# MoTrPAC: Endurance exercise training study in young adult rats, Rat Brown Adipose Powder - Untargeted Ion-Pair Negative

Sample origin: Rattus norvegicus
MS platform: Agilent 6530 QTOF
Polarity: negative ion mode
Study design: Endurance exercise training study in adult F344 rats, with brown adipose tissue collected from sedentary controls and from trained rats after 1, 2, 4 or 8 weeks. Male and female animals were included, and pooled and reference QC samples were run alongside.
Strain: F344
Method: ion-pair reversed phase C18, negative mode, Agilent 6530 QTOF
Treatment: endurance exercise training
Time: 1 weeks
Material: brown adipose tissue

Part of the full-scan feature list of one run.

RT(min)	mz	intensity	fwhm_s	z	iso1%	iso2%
6.39	522.062	2.0e3	7	-	-	-
6.41	647.030	3.2e3	10	-	-	-
6.44	128.035	4.2e3	7	-	-	-
6.44	406.317	3.5e3	6	1	22	-
6.44	653.047	2.0e3	10	-	-	-
6.46	307.035	1.0e4	11	-	-	-
6.46	477.033	5.6e3	9	-	-	-
6.46	325.007	3.1e3	6	-	-	-
6.47	483.049	6.4e3	7	-	-	-
6.47	419.049	6.2e3	7	1	18	-
6.47	277.024	5.9e3	8	1	15	-
6.47	313.051	4.2e3	6	1	16	-
6.47	499.015	3.3e3	17	-	-	-
6.47	389.038	3.3e3	8	-	-	-
6.47	266.959	3.2e3	14	-	-	-
6.47	437.021	3.0e3	5	-	-	-
6.47	346.991	2.7e3	9	-	-	-
6.47	404.973	2.5e3	16	-	-	-
6.47	471.041	2.1e3	6	-	-	-
6.49	234.976	8.2e3	18	-	-	-
6.49	359.027	5.4e3	8	-	-	-
6.49	426.993	4.2e3	6	-	-	-
6.49	314.980	3.5e3	7	-	-	-
6.49	444.962	2.2e3	10	-	-	-
6.49	501.052	2.1e3	5	-	-	-
6.51	448.977	3.1e3	5	-	-	-
6.51	336.963	2.9e3	10	-	-	-
6.51	428.994	2.8e3	9	-	-	-
6.51	441.030	2.6e3	7	-	-	-
6.52	247.013	5.9e3	9	-	-	-
6.52	329.017	5.5e3	9	-	-	-
6.52	204.965	5.0e3	11	-	-	-
6.52	388.956	3.6e3	11	-	-	-
6.52	306.952	3.2e3	9	-	-	-
6.52	453.034	3.1e3	11	-	-	-
6.52	328.941	2.8e3	6	-	-	-
6.52	208.983	2.4e3	8	-	-	-
6.52	371.003	2.3e3	4	-	-	-
6.52	320.995	2.3e3	7	-	-	-
6.52	287.052	2.1e3	5	-	-	-
6.54	59.014	6.2e3	17	-	-	-
6.54	171.027	4.8e3	8	-	-	-
6.54	229.012	3.9e3	7	-	-	-
6.54	286.969	3.5e3	8	-	-	-
6.54	398.981	3.5e3	14	-	-	-
6.54	411.020	3.2e3	7	-	-	-
6.54	434.941	2.0e3	10	-	-	-
6.56	299.006	6.7e3	14	-	-	-
6.56	381.009	5.0e3	11	-	-	-
6.56	368.972	2.2e3	12	-	-	-
6.56	348.971	2.0e3	6	-	-	-
6.57	469.006	3.3e3	10	-	-	-
6.57	611.145	2.8e3	17	-	-	-
6.57	484.978	2.8e3	16	-	-	-
6.57	511.025	2.6e3	13	-	-	-
6.57	282.957	2.4e3	12	-	-	-
6.57	506.962	2.3e3	12	-	-	-
6.57	423.025	2.2e3	8	-	-	-
6.57	115.921	2.0e3	14	-	-	-
6.59	489.042	8.5e3	7	1	14	-
6.59	490.995	4.8e3	9	-	-	-
6.59	236.971	3.7e3	18	-	-	-
6.59	454.969	3.7e3	13	-	-	-
6.59	498.939	3.5e3	11	-	-	-
6.59	400.967	3.0e3	13	-	-	-
6.59	377.056	2.9e3	5	-	-	-
6.59	230.966	2.8e3	6	-	-	-
6.59	436.943	2.4e3	13	-	-	-
6.59	264.904	2.3e3	11	-	-	-
6.59	640.959	2.1e3	11	-	-	-
6.59	272.977	2.1e3	13	-	-	-
6.61	563.018	8.9e3	7	-	-	-
6.61	547.054	8.5e3	7	-	-	-
6.61	807.083	7.2e3	5	-	-	-
6.61	476.957	5.2e3	12	-	-	-
6.61	1061.092	5.1e3	6	-	-	-
6.61	190.973	5.1e3	7	-	-	-
6.61	276.941	4.9e3	11	-	-	-
6.61	829.065	3.7e3	6	-	-	-
6.61	645.026	3.6e3	8	-	-	-
6.61	578.985	3.2e3	6	-	-	-
6.61	571.044	3.1e3	6	-	-	-
6.61	393.018	3.1e3	9	-	-	-
6.61	385.000	3.1e3	7	-	-	-
6.61	669.017	2.8e3	6	-	-	-
6.61	682.974	2.7e3	5	-	-	-
6.61	460.980	2.7e3	8	-	-	-
6.61	194.939	2.7e3	12	-	-	-
6.61	915.004	2.6e3	6	-	-	-
6.61	831.071	2.4e3	7	-	-	-
6.61	1089.095	2.3e3	5	-	-	-
6.61	524.070	2.3e3	4	-	-	-
6.61	569.036	2.2e3	6	-	-	-
6.61	160.963	2.2e3	13	-	-	-
6.61	262.995	2.2e3	7	-	-	-
6.61	374.963	2.2e3	9	-	-	-
6.61	475.022	2.0e3	6	-	-	-
6.61	579.073	2.0e3	7	-	-	-
6.61	478.908	1.9e3	11	-	-	-
6.62	921.022	7.9e3	7	1	31	-
6.62	316.980	6.7e3	16	-	-	-
6.62	1083.075	6.5e3	6	1	35	-
6.62	557.005	6.0e3	8	-	-	-
6.62	654.978	5.4e3	8	-	-	-
6.62	200.955	5.2e3	9	-	-	-
6.62	363.011	4.5e3	9	-	-	-
6.62	817.032	4.1e3	7	-	-	-
6.62	936.990	3.9e3	8	1	28	-
6.62	1105.058	3.4e3	7	1	32	-
6.62	779.079	3.4e3	9	-	-	-
6.62	1040.981	3.1e3	7	-	-	-
6.62	598.992	3.0e3	10	-	-	-
6.62	236.948	3.0e3	16	-	-	-
6.62	839.014	2.9e3	7	1	42	-
6.62	958.974	2.7e3	9	-	-	-
6.62	667.010	2.4e3	8	-	-	-
6.62	927.040	2.4e3	6	-	-	-
6.62	1099.043	2.3e3	9	-	-	-
6.62	676.962	2.3e3	9	-	-	-
6.62	949.020	2.2e3	7	-	-	-
6.62	412.953	2.1e3	8	-	-	-
6.62	394.953	2.1e3	5	-	-	-
6.62	878.930	2.1e3	10	-	-	-
6.62	1051.948	2.0e3	25	-	-	-
6.62	647.027	2.0e3	8	-	-	-
6.64	660.993	9.5e3	8	1	17	-
6.64	943.006	5.7e3	7	1	37	-
6.64	758.969	4.1e3	9	-	-	-
6.64	445.010	3.4e3	14	-	-	-
6.64	364.969	2.8e3	6	-	-	-
6.64	283.068	2.6e3	5	-	-	-
6.64	845.030	2.6e3	5	-	-	-
6.64	774.940	2.5e3	7	-	-	-
6.64	138.981	2.0e3	7	-	-	-
6.66	285.086	9.5e3	5	-	-	-
6.66	361.072	8.1e3	6	1	24	39
6.66	249.055	6.6e3	5	-	-	-
6.66	531.070	5.3e3	4	-	-	-
6.66	346.297	4.2e3	17	-	-	-
6.66	780.953	3.7e3	9	-	-	-
6.66	543.096	3.6e3	5	-	-	-
6.66	501.063	3.5e3	4	-	-	-
6.66	315.097	3.4e3	4	-	-	-
6.66	407.173	3.2e3	4	-	-	-
6.66	767.107	3.2e3	6	-	-	-
6.66	461.047	3.0e3	7	-	-	-
6.66	367.090	2.7e3	4	-	-	-
6.66	881.037	2.5e3	4	-	-	-
6.66	520.996	2.5e3	9	-	-	-
6.66	191.020	2.4e3	12	-	-	-
6.66	301.056	2.3e3	8	-	-	-
6.66	99.926	2.1e3	20	-	-	-
6.66	802.938	2.0e3	8	-	-	-
6.66	1062.967	2.0e3	6	-	-	-
6.66	761.089	2.0e3	5	-	-	-
6.66	391.082	2.0e3	4	-	-	-
6.67	130.944	7.0e3	14	-	-	-
6.67	141.017	6.1e3	13	-	-	-
6.67	438.995	5.9e3	11	1	15	-
6.67	443.075	5.5e3	5	-	-	-
6.67	271.037	3.8e3	4	-	-	-
6.67	605.050	3.7e3	4	-	-	-
6.67	323.041	3.6e3	5	-	-	-
6.67	196.895	3.4e3	6	-	-	-
6.67	379.044	3.2e3	6	-	-	-
6.67	561.079	3.1e3	6	-	-	-
6.67	399.025	2.9e3	6	-	-	-
6.67	583.061	2.5e3	5	-	-	-
6.67	527.014	2.1e3	7	-	-	-
6.67	116.051	2.0e3	4	-	-	-
6.69	385.051	4.1e3	5	-	-	-
6.69	417.013	4.1e3	9	-	-	-
6.69	374.991	3.2e3	16	-	-	-
6.69	324.087	2.5e3	6	-	-	-
6.69	445.065	2.2e3	6	-	-	-
6.71	253.050	5.6e3	6	-	-	-
6.71	475.001	4.7e3	4	-	-	-
6.71	421.069	4.5e3	4	-	-	-
6.71	735.031	4.1e3	4	-	-	-
6.71	432.982	4.1e3	9	-	-	-
6.71	397.080	4.0e3	4	-	-	-
6.71	833.006	3.4e3	3	-	-	-
6.71	566.961	3.4e3	4	-	-	-
6.71	995.058	2.7e3	4	-	-	-
6.71	514.982	2.6e3	13	-	-	-
6.72	350.978	9.0e3	10	1	11	-
6.72	550.994	8.7e3	5	-	-	-
6.72	647.015	8.1e3	4	1	19	-
6.72	907.044	6.6e3	4	1	23	-
6.72	290.965	5.3e3	10	-	-	-
6.72	274.992	5.0e3	10	-	-	-
6.72	529.003	4.7e3	6	-	-	-
6.72	283.020	3.8e3	10	-	-	-
6.72	841.010	3.4e3	7	-	-	-
6.72	1101.034	3.3e3	5	-	-	-
6.72	478.945	3.2e3	14	-	-	-
6.72	335.012	3.1e3	10	-	-	-
6.72	1028.990	2.9e3	7	-	-	-
6.72	973.077	2.9e3	5	-	-	-
6.72	437.056	2.4e3	8	-	-	-
